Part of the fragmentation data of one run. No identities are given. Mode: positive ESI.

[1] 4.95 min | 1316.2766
395.269|100
944.997|41
943.987|38
396.271|37
413.275|30
763.477|24
758.892|19
878.788|18
154.100|18
351.929|17
396.307|17
796.555|17
1017.294|17
393.294|17
1039.037|17
741.210|16
264.177|16
397.124|16
493.213|15
778.059|15
780.859|15
410.425|14
626.845|13
749.175|13
944.952|13
1153.394|13
176.916|13
518.272|13
815.466|13
877.071|13
948.156|13
412.063|13
486.794|13
891.952|12
283.846|12
393.227|12

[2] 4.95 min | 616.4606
241.121|100
195.083|94
442.482|92
477.847|81
340.081|76
102.064|69
360.134|69
175.133|68
390.068|68
256.958|66
160.069|65
324.146|63
413.276|58
339.877|56
544.833|55
315.098|53
613.261|53
363.174|52
373.064|52
271.024|50
611.429|47
204.962|45
335.051|45
309.086|44
309.208|44
504.965|42
386.820|35
395.242|32
429.244|19
117.089|18
419.205|18
419.245|16

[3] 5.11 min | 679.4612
679.456|100
331.215|18
143.004|14
331.914|13
316.116|11
604.896|11
153.195|11
315.123|10
266.109|10
315.179|10
368.828|10
606.189|10
262.150|9
220.100|8
301.149|8
627.922|8
568.252|8
292.903|8
540.036|8
597.936|8
464.845|7
521.130|7
670.596|7
385.232|7
676.293|6
423.924|6
431.056|6
617.868|5
372.218|5
371.838|5
607.140|5
540.299|5
391.389|4
417.889|4
569.187|3
404.223|2

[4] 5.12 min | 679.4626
679.459|100
133.868|7
188.064|6
339.210|6
443.864|5
482.168|5
122.062|5
523.177|5
305.117|5
565.016|5
606.684|5
412.072|5
109.096|4
128.094|4
248.784|4
280.913|4
556.157|4
621.401|4
412.900|4
302.197|4
661.597|4
513.095|4
664.303|4
135.008|4
213.076|4
540.785|4
468.854|3
460.996|3
539.772|3
284.245|3
520.890|3
642.236|3
598.361|3
677.422|3
498.216|3
675.481|3

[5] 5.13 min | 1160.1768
239.162|100
240.166|45
943.999|38
817.121|17
217.028|15
856.755|15
133.988|14
135.958|13
241.059|13
783.905|13
237.102|12
240.099|12
663.703|12
193.128|12
944.935|11
1113.122|11
285.105|11
238.096|11
238.176|11
945.048|11
241.195|10
945.694|10
590.978|10
627.688|10
978.859|10
545.730|10
801.889|10
740.994|10
759.682|9
946.006|9
829.984|9
709.777|8
406.314|8
714.754|8
790.746|8
848.346|8

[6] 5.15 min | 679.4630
679.459|100
591.796|4
436.091|4
222.121|3
192.940|3
293.227|3
409.179|3
352.972|3
284.974|3
554.108|3
484.553|3
555.937|3
663.806|3
674.215|3
107.085|3
397.937|3
545.926|3
291.155|3
466.960|3
273.165|3
437.189|3
555.787|3
216.126|3
461.372|3
336.025|3
603.366|3
388.870|2
422.807|2
629.799|2
671.778|2
512.011|2
571.479|2
572.097|2
577.700|2
410.187|2
414.281|2

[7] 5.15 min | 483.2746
253.128|100
180.936|20
102.090|18
201.134|18
255.127|16
219.870|16
271.139|16
407.089|16
297.235|15
254.138|14
271.106|14
161.005|12
252.003|12
379.070|12
156.949|12
278.918|12
333.101|11
319.032|11
321.026|11
253.027|11
394.159|10
209.809|10
220.183|10
271.726|8
421.167|7
253.835|6
254.238|6
205.079|4
277.925|4

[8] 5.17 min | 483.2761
253.130|100
254.133|38
271.134|17
271.146|17
110.948|12
268.129|12
393.795|11
222.035|11
369.180|10
59.051|9
201.902|9
277.153|9
290.823|9
204.233|8
171.791|8
222.151|8
315.123|7
272.152|7
335.160|7
231.912|6
292.165|6
339.038|6
218.152|6
256.968|6
440.103|6
231.154|6
284.910|5
402.792|5
307.880|5
255.140|4
264.126|4
382.312|4
419.302|4
445.232|4
255.786|4
365.210|3

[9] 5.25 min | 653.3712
437.189|100
438.198|35
348.016|12
325.912|12
444.090|11
437.001|10
438.080|10
566.341|10
405.015|9
442.071|9
180.893|9
394.834|9
567.227|9
439.226|9
320.391|8
540.165|8
242.192|8
416.064|8
439.188|8
459.198|7
363.219|7
395.301|7
414.276|7
554.286|7
198.147|7
320.897|6
429.161|6
436.822|6
355.965|6
175.790|6
416.036|6
489.129|5
440.491|5
233.107|5
422.201|5
456.813|5

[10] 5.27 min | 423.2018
119.044|100
210.005|96
295.207|89
165.995|87
226.222|81
174.055|77
240.099|77
125.990|68
257.945|55
179.997|47
372.246|47
421.678|43
303.985|36
406.379|34
327.218|26

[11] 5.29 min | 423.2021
423.196|100
221.058|18
98.973|17
252.050|15
271.145|15
146.985|15
214.864|14
267.178|14
357.210|14
146.093|13
190.933|13
203.140|13
303.156|13
149.016|12
359.251|11
255.236|11
268.889|11
313.204|11
310.231|10
243.998|9
263.709|9
342.845|9
263.043|8
367.190|8

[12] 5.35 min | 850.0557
807.998|100
549.857|21
810.024|21
452.810|20
339.947|20
772.909|20
770.836|19
808.989|19
182.965|19
260.088|19
443.734|19
431.932|18
496.738|18
778.036|18
641.676|18
496.228|17
545.246|17
439.355|16
608.995|16
674.348|16
313.204|16
541.970|15
675.979|15
222.813|15
460.970|14
563.956|14
456.188|14
373.202|13
444.803|13
699.042|13
236.961|12
475.817|12
319.917|12
437.197|12
555.049|12
814.448|12

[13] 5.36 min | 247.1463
177.100|100
159.092|93
106.035|40
162.081|37
122.060|32
136.060|30
117.063|29
135.057|28
215.968|28
131.072|25
160.102|25
183.078|25
160.076|24
187.080|23
144.077|23
178.109|23
231.951|23
194.913|22
118.065|21
148.058|21
154.941|20
90.001|20
115.063|19
133.090|19
136.908|19
165.076|19
201.879|18
132.004|18
178.042|18
108.065|17
163.079|17
129.069|16
171.906|16
92.900|14
161.093|9
194.972|4

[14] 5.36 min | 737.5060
737.498|100
273.842|13
689.305|12
437.176|12
438.159|11
273.174|11
520.353|11
590.053|11
367.251|10
448.842|10
604.450|10
276.120|10
373.060|10
608.042|10
420.828|10
428.806|10
447.852|9
454.158|9
585.373|9
612.019|9
466.112|9
621.718|9
293.108|8
494.987|8
598.198|8
252.913|8
429.841|8
385.212|8
406.771|8
549.670|8
608.784|8
283.115|7
574.752|7
549.470|7
538.829|7
546.316|6

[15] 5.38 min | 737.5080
737.501|100
437.186|12
219.967|11
128.951|10
241.934|10
643.295|10
411.336|10
151.975|9
603.401|9
253.036|8
324.135|8
648.166|8
365.107|8
418.842|8
450.835|8
575.768|8
337.101|8
250.176|7
325.205|7
606.737|7
426.320|6
544.837|6
705.847|6
438.188|6
281.323|6
380.795|6
566.308|6
516.171|5
734.446|5
628.774|5
690.789|5
716.281|5
611.778|4

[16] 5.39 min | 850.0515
807.995|100
437.190|93
438.196|42
523.976|29
809.011|28
414.888|23
439.199|21
563.948|21
266.930|19
675.978|19
736.978|19
698.242|17
240.145|17
326.900|17
370.875|16
584.925|16
237.948|16
324.921|16
495.935|16
303.110|15
320.370|14
583.948|14
635.966|14
455.194|13
536.051|13
565.295|13
410.303|13
446.547|13
569.733|13
80.081|13
665.072|13
398.310|12
439.263|12
811.004|12
392.114|12
564.959|12

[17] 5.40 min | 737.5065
737.501|100
641.535|11
447.292|10
735.315|10
304.116|10
479.554|9
399.244|9
422.291|9
466.189|9
565.144|9
587.277|9
408.853|9
491.147|9
626.456|9
363.208|9
403.459|9
656.375|9
322.958|8
413.264|8
437.175|8
607.336|8
323.222|8
644.497|8
729.708|8
448.273|8
711.442|7
291.118|7
446.257|7
471.849|7
185.014|7
357.341|7
381.899|7
694.063|7
569.282|7
685.516|7
438.189|6

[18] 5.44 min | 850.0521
437.190|100
808.004|95
438.205|30
752.453|28
810.004|27
527.081|24
655.942|24
181.013|23
807.704|23
412.803|22
645.959|21
699.569|21
259.088|20
477.925|20
536.844|20
782.122|20
794.607|20
808.982|20
166.213|20
348.982|20
404.255|20
675.965|19
187.993|18
288.969|18
507.024|18
537.412|18
544.959|18
246.904|18
133.987|17
543.956|17
809.141|17
839.829|17
563.950|16
676.010|16
268.002|16
550.114|16

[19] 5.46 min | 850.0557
807.997|100
438.198|41
675.969|33
123.996|32
677.004|32
227.234|30
236.956|29
481.089|27
303.201|24
735.915|24
832.612|24
96.133|23
342.929|23
348.161|23
454.795|23
537.403|23
691.763|23
596.997|21
655.962|21
765.965|21
107.968|21
173.992|21
437.193|21
543.942|20
545.200|20
697.886|20
810.042|20
585.971|20
833.163|20
237.142|19
608.922|19
446.157|18
695.986|18
764.666|18
808.991|18
544.954|18

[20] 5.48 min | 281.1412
133.066|100
106.074|50
134.068|48
164.892|47
149.021|36
224.140|33
262.224|33
105.066|32
167.089|32
156.070|29
144.079|27
196.110|25
229.139|5

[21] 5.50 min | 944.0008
943.987|100
437.176|50
431.357|46
434.857|46
183.156|43
350.907|41
685.141|41
504.200|40
442.895|39
684.980|39
259.879|38
562.158|38
746.611|38
890.865|38
538.783|37
664.995|36
133.068|35
425.171|35
438.209|35
556.979|35
235.004|34
429.000|34
835.111|34
424.962|32
588.860|32
639.722|32
725.644|32
226.946|31
479.576|31
890.954|31
455.827|30
564.742|30
797.571|30
701.681|29
366.195|28
439.193|28

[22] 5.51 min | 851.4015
808.000|100
437.185|37
808.997|32
456.954|26
303.135|26
497.905|24
464.275|23
302.937|22
453.137|22
125.084|21
564.009|21
381.884|20
397.723|20
435.169|20
439.189|20
323.161|20
646.106|20
651.291|20
670.323|20
436.186|19
438.199|19
546.200|19
595.345|19
675.991|19
393.376|18
613.897|18
245.945|18
314.876|18
317.140|18
611.606|18
589.077|17
543.960|16
563.973|16
431.944|16
501.999|15
558.892|15

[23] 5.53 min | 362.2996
102.093|100
283.262|99
345.927|76
335.148|69
317.143|63
123.120|56
340.322|50
275.994|46
302.200|44
346.927|42
347.922|42
244.032|38
312.250|37
289.182|36
252.986|33
279.088|33
301.191|32
145.008|32
194.988|30
217.128|30
250.132|30
262.946|30
114.860|29
235.053|29
251.125|29
284.201|29
157.009|28
239.055|28
274.320|28
341.232|28
276.994|28
321.154|28
274.990|27
275.012|27
133.981|26
139.012|26

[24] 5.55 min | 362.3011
273.994|100
345.931|100
347.928|80
340.325|59
277.975|55
123.117|53
275.996|53
102.092|52
252.990|52
200.969|48
198.976|47
283.268|46
165.025|45
308.959|38
139.015|37
246.007|36
275.003|35
199.999|33
284.261|33
129.071|32
143.948|30
311.937|30
346.938|30
140.145|30
170.131|30
244.013|30
359.961|30
198.998|29
202.106|29
257.079|29
112.102|28
145.052|28
296.295|28
200.998|28
277.979|28
344.782|28

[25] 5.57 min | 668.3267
354.099|100
356.097|39
337.211|23
355.104|20
298.035|17
509.319|16
500.815|15
300.037|11
357.096|10
372.105|8
353.151|7
357.220|7
509.829|7
339.070|7
361.223|6
261.992|6
77.893|6
340.074|6
658.014|6
500.845|6
334.156|5
299.019|5
343.210|5
355.144|5
338.217|5
356.875|5
399.686|5
119.086|5
355.939|5
504.728|5
273.211|5
391.224|5
339.220|5
502.013|5
409.711|4
525.492|4

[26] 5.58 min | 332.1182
154.015|100
123.047|38
213.074|35
123.067|29
141.024|28
156.013|27
233.022|27
203.032|25
278.057|25
245.146|24
136.088|23
143.068|23
114.013|22
232.045|22
276.057|22
286.046|21
232.919|21
330.256|21
136.043|20
163.090|20
180.075|20
218.058|20
114.087|20
121.031|20
199.053|19
129.067|18
219.044|18
240.065|18
189.141|18
212.078|18
214.074|17
277.059|17
302.065|17
98.997|16
196.074|16
170.061|16

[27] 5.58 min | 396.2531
334.205|100
240.124|64
311.175|48
145.101|38
284.161|37
186.099|36
97.068|34
275.773|34
343.209|34
252.856|33
385.166|33
309.156|32
136.043|32
196.093|32
329.159|31
150.065|31
348.193|31
365.196|31
133.045|30
242.114|30
258.147|30
186.126|29
137.064|29
218.114|29
333.959|29
352.716|29
60.899|28
140.044|28
118.037|28
137.099|28
231.115|28
361.231|28
179.090|27
267.155|27
199.098|27
204.105|27

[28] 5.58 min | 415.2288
312.298|100
337.210|75
355.219|48
119.088|47
145.046|46
230.127|45
272.251|45
285.192|42
140.143|41
268.142|41
202.109|40
204.037|38
133.065|37
169.037|37
316.170|37
106.070|36
240.130|36
141.040|35
179.000|33
315.165|33
151.076|31
102.092|30
255.227|30
341.343|30
393.219|30
325.083|29
352.221|29
340.310|27
399.185|26
100.999|26
269.192|26
400.172|25
367.370|24
413.370|21
114.006|15
131.078|15

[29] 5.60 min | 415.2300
133.060|100
145.054|55
123.120|54
340.321|52
101.013|51
203.105|47
122.020|44
107.088|43
121.092|43
131.112|43
99.047|39
283.269|37
405.140|36
97.099|35
102.088|34
284.144|34
320.876|33
162.988|32
100.073|32
312.285|32
140.143|31
82.114|27
202.106|27
233.129|26
299.136|26
282.309|25
196.102|25
382.724|25
288.029|23
399.193|23
341.346|21
324.211|20
368.335|18
304.978|13
355.219|10

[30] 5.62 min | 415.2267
133.066|100
202.115|36
346.895|35
105.070|30
283.280|30
203.115|28
184.131|27
354.840|27
198.994|26
341.240|26
377.184|26
116.030|25
327.300|25
221.872|24
325.204|24
355.215|22
119.088|22
120.089|22
314.868|22
280.179|21
283.199|21
340.325|21
107.087|21
123.078|21
145.046|21
202.145|21
302.169|21
101.001|20
352.325|20
113.056|20
201.953|20
223.012|20
303.991|20
329.172|20
284.265|19
299.838|19

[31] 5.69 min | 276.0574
123.043|100
156.013|96
154.015|75
99.005|69
167.071|61
140.061|57
194.028|57
256.171|57
168.068|56
216.937|53
166.064|51
189.122|51
197.070|44
199.126|44
95.051|42
128.013|42
190.963|42
247.216|42
51.032|41
109.102|41
276.057|41
204.168|40
90.035|39
106.068|39
116.005|39
274.189|39
48.027|36
114.011|36
212.060|36
100.012|35
141.021|34
248.040|34
177.019|33
126.999|32
156.078|32
185.122|32

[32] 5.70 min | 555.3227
289.151|100
290.157|43
233.090|35
170.939|25
177.038|20
307.171|18
165.193|18
287.229|17
314.293|17
335.919|17
203.040|16
329.161|16
288.154|16
318.918|16
338.005|16
244.137|15
342.808|15
424.806|15
337.094|15
95.006|14
368.041|14
373.287|14
317.197|14
234.089|13
363.155|13
475.288|13
374.861|12
117.957|12
238.993|11
255.238|11
352.979|11
320.912|11
368.331|11
305.158|10
333.210|8
177.059|6

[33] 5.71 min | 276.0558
154.015|100
123.045|71
188.151|43
141.014|41
235.887|39
149.133|38
246.123|38
247.120|36
167.071|35
140.917|35
176.128|34
197.070|33
184.111|33
216.934|32
242.111|32
212.061|30
133.978|29
153.054|29
95.055|28
158.068|28
212.017|28
230.930|28
156.026|27
137.057|26
114.013|25
162.047|25
187.037|25
260.107|25
167.970|25
261.033|24
144.907|22
231.051|22
191.175|21
147.088|20
202.043|17
222.985|16

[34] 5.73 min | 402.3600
283.261|100
284.261|41
277.083|29
202.134|27
206.984|26
284.305|26
281.834|25
186.139|25
176.894|23
248.106|23
285.289|22
319.893|21
95.084|21
191.087|21
109.103|20
167.004|20
177.162|20
204.925|20
221.985|20
211.125|20
368.255|19
226.958|19
303.107|18
385.146|18
341.170|18
206.069|17
346.158|17
162.996|16
377.088|16
283.343|16
274.096|14
285.266|14
225.214|13
284.883|13
215.044|12
228.960|12

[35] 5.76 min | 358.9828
116.051|100
162.912|31
283.266|29
123.118|28
208.873|26
214.146|26
102.094|24
137.120|24
308.267|23
155.060|22
302.193|22
356.243|22
226.952|21
275.852|21
211.059|20
67.905|20
291.148|20
227.955|19
238.966|19
94.081|17
187.889|17
256.952|17
179.973|16
160.036|15
191.037|15
258.095|15
241.972|11

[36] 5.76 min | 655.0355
358.979|100
360.979|71
116.054|69
359.982|25
229.978|21
239.969|16
231.972|14
241.966|14
420.987|11
97.042|11
283.031|11
361.980|10
322.393|9
330.180|9
362.967|9
240.880|9
276.311|9
358.930|9
435.110|9
229.876|8
261.950|8
460.820|8
362.996|8
387.156|8
303.891|8
273.184|7
490.097|7
331.918|7
334.090|7
429.041|7
579.188|7
54.982|7
332.894|7
130.134|7
188.960|7
358.896|7

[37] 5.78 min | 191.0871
189.070|100
191.087|41
165.070|38
166.069|21
153.039|16
105.086|15
163.993|15
183.073|15
151.049|15
112.072|14
157.069|14
133.068|13
179.053|13
146.076|13
144.072|12
150.046|11
163.051|11
127.017|11
152.062|11
159.043|9
163.031|9
117.957|8
150.946|8
172.870|8
79.949|8
175.099|7
159.091|5

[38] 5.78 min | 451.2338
433.050|100
324.168|83
219.215|79
147.110|77
271.208|77
360.048|77
150.028|75
381.907|73
278.855|71
323.234|71
417.068|67
172.000|65
202.080|65
341.240|63
387.176|63
245.109|62
440.926|60
394.407|56
214.243|54
360.425|52
394.174|52
221.188|44
303.007|44
356.157|40
363.155|38
359.995|31

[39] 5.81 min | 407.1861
407.181|100
196.975|29
232.931|28
122.106|27
295.207|26
260.181|25
331.200|25
333.126|24
225.045|23
167.998|22
243.926|22
292.137|22
294.083|21
339.184|21
157.076|20
106.074|16
330.252|16
191.010|14
282.215|13
364.092|11
202.100|9

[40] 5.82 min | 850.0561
807.996|100
530.004|51
226.949|46
407.194|46
135.008|41
345.030|39
769.406|38
408.982|37
498.132|37
809.001|35
318.918|35
483.165|34
201.049|33
428.819|33
478.961|32
606.596|32
609.020|32
808.666|32
329.237|31
349.160|30
379.154|30
220.966|29
251.169|29
410.162|29
480.491|29
684.725|29
398.910|28
648.065|28
524.384|28
808.490|28
408.183|27
431.949|27
583.055|27
676.003|27
778.653|26
398.870|24

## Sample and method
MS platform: maXis
Study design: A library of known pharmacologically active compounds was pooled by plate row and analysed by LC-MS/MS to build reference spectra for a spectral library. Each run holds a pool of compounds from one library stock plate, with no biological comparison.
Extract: methanol
Dose: 10 µM
Run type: standard
Title: NIH Pharmacologically Active Library
